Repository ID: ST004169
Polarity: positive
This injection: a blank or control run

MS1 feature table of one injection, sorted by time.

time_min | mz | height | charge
4.39 | 135.055 | 1.3e4 | -
4.39 | 126.078 | 1.1e4 | -
4.39 | 125.096 | 1.1e4 | -
4.39 | 164.070 | 9.5e3 | -
4.39 | 112.040 | 9.4e3 | -
4.42 | 229.199 | 1.6e4 | -
4.42 | 173.067 | 1.4e4 | -
4.42 | 96.058 | 1.2e4 | -
4.42 | 193.143 | 1.1e4 | -
4.42 | 182.154 | 1.1e4 | -
4.45 | 111.056 | 7.9e4 | -
4.45 | 155.056 | 2.9e4 | -
4.45 | 118.050 | 1.4e4 | -
4.45 | 144.065 | 1.3e4 | -
4.45 | 330.203 | 1.1e4 | -
4.45 | 221.086 | 9.9e3 | -
4.45 | 124.084 | 9.7e3 | -
4.49 | 106.087 | 1.1e5 | -
4.49 | 140.082 | 5.1e4 | -
4.49 | 225.087 | 1.3e4 | -
4.49 | 119.085 | 1.3e4 | -
4.49 | 170.129 | 1.3e4 | -
4.49 | 119.118 | 1.2e4 | -
4.49 | 203.081 | 1.1e4 | -
4.49 | 144.081 | 1.1e4 | -
4.49 | 182.081 | 1.0e4 | -
4.49 | 359.136 | 8.7e3 | -
4.51 | 151.096 | 1.1e5 | -
4.51 | 231.063 | 1.3e4 | -
4.51 | 209.128 | 9.6e3 | -
4.55 | 140.045 | 1.7e4 | -
4.55 | 222.148 | 8.5e3 | -
4.58 | 212.128 | 1.1e4 | -
4.58 | 168.066 | 1.0e4 | -
4.58 | 188.948 | 9.9e3 | -
4.58 | 198.008 | 9.8e3 | -
4.62 | 118.123 | 4.1e4 | -
4.62 | 145.072 | 1.3e4 | -
4.62 | 170.997 | 1.0e4 | -
4.65 | 133.134 | 4.0e4 | -
4.65 | 127.073 | 1.6e4 | -
4.65 | 244.133 | 1.4e4 | -
4.65 | 137.046 | 1.3e4 | -
4.65 | 210.113 | 1.0e4 | -
4.65 | 202.144 | 1.0e4 | -
4.68 | 245.097 | 1.5e4 | -
4.68 | 123.085 | 1.1e4 | -
4.68 | 196.118 | 1.0e4 | -
4.72 | 212.084 | 3.3e4 | -
4.72 | 216.099 | 1.7e4 | -
4.72 | 378.358 | 1.1e4 | -
4.75 | 155.107 | 3.7e4 | -
4.75 | 158.986 | 3.0e4 | -
4.75 | 331.988 | 1.7e4 | -
4.75 | 184.133 | 1.3e4 | -
4.75 | 262.143 | 1.2e4 | -
4.75 | 221.164 | 9.7e3 | -
4.75 | 133.097 | 9.0e3 | -
4.78 | 401.247 | 1.2e4 | -
4.78 | 152.100 | 8.1e3 | -
4.82 | 198.112 | 1.4e4 | -
4.82 | 132.081 | 1.1e4 | -
4.82 | 259.105 | 1.1e4 | -
4.82 | 299.277 | 8.2e3 | -
4.85 | 177.062 | 1.6e4 | -
4.85 | 164.092 | 1.4e4 | -
4.85 | 128.126 | 1.2e4 | -
4.85 | 86.072 | 1.2e4 | -
4.85 | 142.050 | 1.1e4 | -
4.85 | 107.061 | 1.1e4 | -
4.88 | 208.133 | 1.1e4 | -
4.88 | 150.128 | 1.1e4 | -
4.88 | 141.139 | 9.2e3 | -
4.91 | 158.081 | 3.0e4 | -
4.91 | 164.107 | 1.7e4 | -
4.94 | 101.108 | 2.4e4 | -
4.94 | 134.118 | 2.2e4 | -
4.94 | 154.061 | 1.5e4 | -
4.94 | 158.137 | 1.3e4 | -
4.94 | 159.157 | 9.9e3 | -
4.94 | 170.056 | 9.5e3 | -
4.98 | 84.058 | 3.9e4 | -
4.98 | 212.105 | 3.1e4 | -
4.98 | 181.122 | 1.1e4 | -
5.01 | 340.164 | 2.7e4 | -
5.01 | 155.048 | 1.5e4 | -
5.01 | 182.154 | 1.3e4 | -
5.01 | 214.107 | 1.1e4 | -
5.01 | 204.011 | 8.6e3 | -
5.01 | 83.000 | 7.3e3 | -
5.05 | 229.146 | 2.1e4 | -
5.05 | 82.042 | 1.8e4 | -
5.05 | 167.986 | 1.4e4 | -
5.05 | 124.040 | 1.4e4 | -
5.05 | 135.055 | 1.3e4 | -
5.05 | 162.076 | 1.2e4 | -
5.05 | 196.097 | 1.1e4 | -
5.05 | 127.075 | 9.3e3 | -
5.08 | 224.128 | 1.6e4 | -
5.08 | 159.076 | 1.4e4 | -
5.08 | 212.128 | 1.4e4 | -
5.08 | 128.046 | 1.3e4 | -
5.08 | 197.128 | 1.3e4 | -
5.08 | 121.040 | 1.0e4 | -
5.08 | 132.066 | 1.0e4 | -
5.08 | 171.120 | 9.7e3 | -
5.08 | 224.185 | 8.3e3 | -
5.08 | 170.129 | 8.0e3 | -
5.11 | 118.082 | 2.8e4 | -
5.11 | 227.211 | 1.3e4 | -
5.11 | 133.097 | 1.2e4 | -
5.11 | 170.081 | 1.1e4 | -
5.11 | 196.108 | 1.1e4 | -
5.15 | 212.105 | 3.1e4 | -
5.15 | 130.074 | 2.6e4 | -
5.15 | 185.165 | 2.3e4 | -
5.15 | 153.091 | 1.5e4 | -
5.15 | 240.144 | 1.2e4 | -
5.15 | 160.133 | 1.1e4 | -
5.15 | 252.144 | 1.1e4 | -
5.18 | 87.092 | 1.4e4 | -
5.21 | 135.076 | 7.9e4 | -
5.21 | 76.076 | 5.5e4 | -
5.21 | 183.993 | 2.6e4 | -
5.21 | 91.055 | 1.4e4 | -
5.21 | 150.077 | 1.0e4 | -
5.21 | 119.093 | 9.6e3 | -
5.24 | 213.094 | 3.2e4 | -
5.24 | 336.052 | 1.6e4 | -
5.24 | 200.013 | 1.4e4 | -
5.24 | 208.934 | 1.3e4 | -
5.24 | 211.108 | 1.3e4 | -
5.24 | 158.190 | 1.3e4 | -
5.24 | 230.175 | 1.2e4 | -
5.24 | 135.055 | 1.1e4 | -
5.24 | 181.993 | 1.1e4 | -
5.24 | 195.138 | 9.9e3 | -
5.27 | 236.073 | 1.5e4 | -
5.27 | 610.182 | 1.2e4 | -
5.27 | 112.089 | 1.1e4 | -
5.31 | 212.110 | 1.6e4 | -
5.31 | 188.948 | 1.1e4 | -
5.31 | 208.108 | 6.8e3 | -
5.34 | 331.988 | 1.7e4 | -
5.34 | 261.159 | 1.4e4 | -
5.34 | 183.101 | 1.3e4 | -
5.34 | 93.045 | 1.0e4 | -
5.34 | 171.120 | 9.7e3 | -
5.34 | 144.077 | 9.6e3 | -
5.37 | 212.084 | 3.5e4 | -
5.37 | 147.076 | 1.6e4 | -
5.37 | 182.118 | 1.3e4 | -
5.37 | 536.165 | 1.3e4 | -
5.37 | 245.149 | 1.0e4 | -
5.37 | 167.101 | 1.0e4 | -
5.40 | 150.128 | 1.5e4 | -
5.40 | 150.066 | 1.3e4 | -
5.40 | 202.963 | 1.0e4 | -
5.40 | 137.090 | 9.1e3 | -
5.44 | 240.144 | 1.0e4 | -
5.44 | 125.096 | 8.8e3 | -
5.47 | 164.092 | 1.2e4 | -
5.47 | 132.066 | 9.8e3 | -
5.47 | 89.037 | 9.7e3 | -
5.47 | 209.128 | 8.6e3 | -
5.50 | 445.164 | 2.8e4 | -
5.50 | 90.038 | 1.7e4 | -
5.50 | 196.108 | 1.6e4 | -
5.50 | 253.094 | 9.9e3 | -
5.50 | 170.997 | 8.4e3 | -
5.50 | 183.051 | 8.2e3 | -
5.50 | 182.067 | 7.6e3 | -
5.50 | 211.846 | 7.0e3 | -
5.54 | 168.077 | 1.4e4 | -
5.54 | 252.207 | 1.1e4 | -
5.54 | 184.097 | 1.1e4 | -
5.57 | 116.144 | 1.7e4 | -
5.57 | 147.055 | 1.4e4 | -
5.57 | 197.165 | 1.1e4 | -
5.60 | 199.072 | 1.3e4 | -
5.60 | 261.131 | 7.8e3 | -
5.63 | 212.105 | 3.2e4 | -
5.63 | 91.055 | 1.5e4 | -
5.63 | 238.180 | 1.0e4 | -
5.63 | 242.284 | 9.9e3 | -
5.63 | 258.170 | 8.4e3 | -
5.66 | 166.107 | 2.4e4 | -
5.66 | 332.323 | 2.2e4 | -
5.66 | 173.081 | 2.0e4 | -
5.66 | 206.102 | 1.7e4 | -
5.66 | 190.107 | 1.7e4 | -
5.66 | 164.970 | 1.5e4 | -
5.66 | 127.073 | 1.5e4 | -
5.66 | 153.091 | 1.5e4 | -
5.66 | 193.170 | 1.3e4 | -
5.66 | 176.078 | 1.3e4 | -
5.66 | 184.108 | 1.3e4 | -
5.66 | 139.075 | 1.1e4 | -
5.66 | 224.128 | 1.1e4 | -
5.70 | 194.102 | 1.9e4 | -
